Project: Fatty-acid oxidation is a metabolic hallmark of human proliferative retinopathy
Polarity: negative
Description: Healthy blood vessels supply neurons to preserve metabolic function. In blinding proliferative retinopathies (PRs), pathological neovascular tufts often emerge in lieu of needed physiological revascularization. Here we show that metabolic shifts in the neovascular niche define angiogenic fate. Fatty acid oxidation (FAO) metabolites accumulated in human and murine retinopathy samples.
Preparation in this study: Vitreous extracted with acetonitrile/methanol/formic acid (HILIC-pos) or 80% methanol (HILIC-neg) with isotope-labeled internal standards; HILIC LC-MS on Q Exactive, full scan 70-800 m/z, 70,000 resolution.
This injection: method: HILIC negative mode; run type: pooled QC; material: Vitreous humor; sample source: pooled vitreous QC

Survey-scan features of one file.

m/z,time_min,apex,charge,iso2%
105.019,6.99,1.1e6,-,-
187.061,7.00,2.0e5,-,-
76.970,7.00,1.7e6,-,-
99.006,7.00,8.0e5,-,-
172.964,7.02,1.7e5,-,-
141.012,7.02,1.5e5,-,-
142.021,7.03,7.2e5,-,-
243.160,7.03,1.7e5,-,-
114.020,7.04,3.0e5,-,-
172.966,7.04,2.0e5,-,-
172.951,7.04,1.7e5,-,-
130.051,7.05,9.7e5,-,-
88.040,7.05,3.5e5,-,-
173.046,7.05,3.3e5,-,-
156.030,7.05,2.3e5,-,-
159.066,7.05,3.8e5,-,-
201.113,7.05,1.3e5,-,-
115.004,7.06,1.1e6,-,-
145.051,7.07,8.3e5,-,-
99.045,7.07,3.9e5,-,-
117.019,7.07,3.6e5,-,-
212.065,7.07,3.0e5,-,-
175.036,7.07,1.8e5,-,-
141.011,7.07,1.5e5,-,-
187.098,7.08,4.4e5,-,-
175.061,7.08,2.8e5,-,-
173.082,7.08,2.5e5,-,-
172.950,7.08,1.9e5,-,-
214.079,7.09,1.3e5,-,-
131.035,7.10,1.1e6,-,-
71.014,7.10,3.8e5,-,-
108.996,7.11,1.1e6,-,-
191.056,7.11,3.0e5,1,-
172.952,7.11,1.6e5,-,-
117.019,7.12,7.9e5,-,-
157.051,7.12,1.3e5,-,-
152.986,7.13,1.3e5,-,-
89.024,7.14,1.5e6,-,-
175.036,7.14,1.4e5,-,-
87.045,7.15,3.4e5,-,-
113.024,7.15,1.3e5,-,-
177.040,7.15,9.8e5,1,-
129.019,7.15,4.2e5,-,-
175.037,7.15,1.7e5,-,-
73.029,7.17,9.0e5,-,-
175.050,7.17,1.5e5,-,-
147.030,7.17,1.2e6,1,-
118.023,7.18,6.1e5,-,-
108.996,7.18,9.2e5,-,-
141.012,7.18,1.4e5,-,-
214.082,7.19,2.0e5,-,-
71.014,7.21,4.1e5,-,-
156.944,7.21,3.1e5,-,-
635.360,7.21,1.4e5,-,-
99.009,7.21,1.5e6,1,-
135.030,7.21,5.5e5,-,-
108.996,7.22,1.0e6,-,-
117.022,7.24,5.8e5,1,50
117.025,7.24,2.0e5,1,-
142.021,7.25,6.0e5,-,-
205.036,7.25,2.5e5,-,-
134.018,7.26,8.7e5,-,-
135.030,7.26,8.3e5,-,-
108.996,7.27,9.6e5,-,-
71.014,7.27,5.3e5,-,-
212.085,7.27,2.7e5,-,-
141.023,7.27,1.3e5,-,-
485.313,7.27,5.9e5,-,-
163.025,7.27,3.8e5,-,-
135.030,7.28,9.0e5,1,-
134.018,7.30,9.7e5,-,-
99.045,7.30,6.9e5,-,-
133.017,7.31,2.6e5,-,-
177.040,7.31,9.8e5,-,-
112.040,7.32,6.7e5,-,-
172.950,7.32,2.0e5,-,-
87.009,7.32,3.2e5,-,-
99.045,7.33,1.4e6,1,-
212.084,7.33,2.8e5,-,-
148.033,7.34,4.7e5,-,-
190.018,7.34,1.6e5,-,-
172.951,7.34,2.1e5,-,-
143.035,7.34,1.7e5,-,-
175.036,7.34,1.6e5,-,-
357.062,7.35,4.3e5,-,-
486.316,7.35,1.6e5,-,-
108.996,7.35,9.8e5,-,-
119.017,7.35,4.0e5,-,-
212.067,7.35,3.2e5,-,-
115.004,7.36,1.7e6,-,-
115.040,7.36,2.1e5,-,-
158.912,7.37,1.5e5,-,-
89.024,7.39,1.7e6,-,-
149.009,7.39,2.8e5,-,-
132.996,7.39,2.0e5,-,-
173.082,7.39,1.9e5,-,-
175.051,7.39,1.6e5,-,-
325.097,7.40,1.5e5,-,-
108.996,7.40,9.7e5,-,-
105.019,7.41,1.2e6,-,-
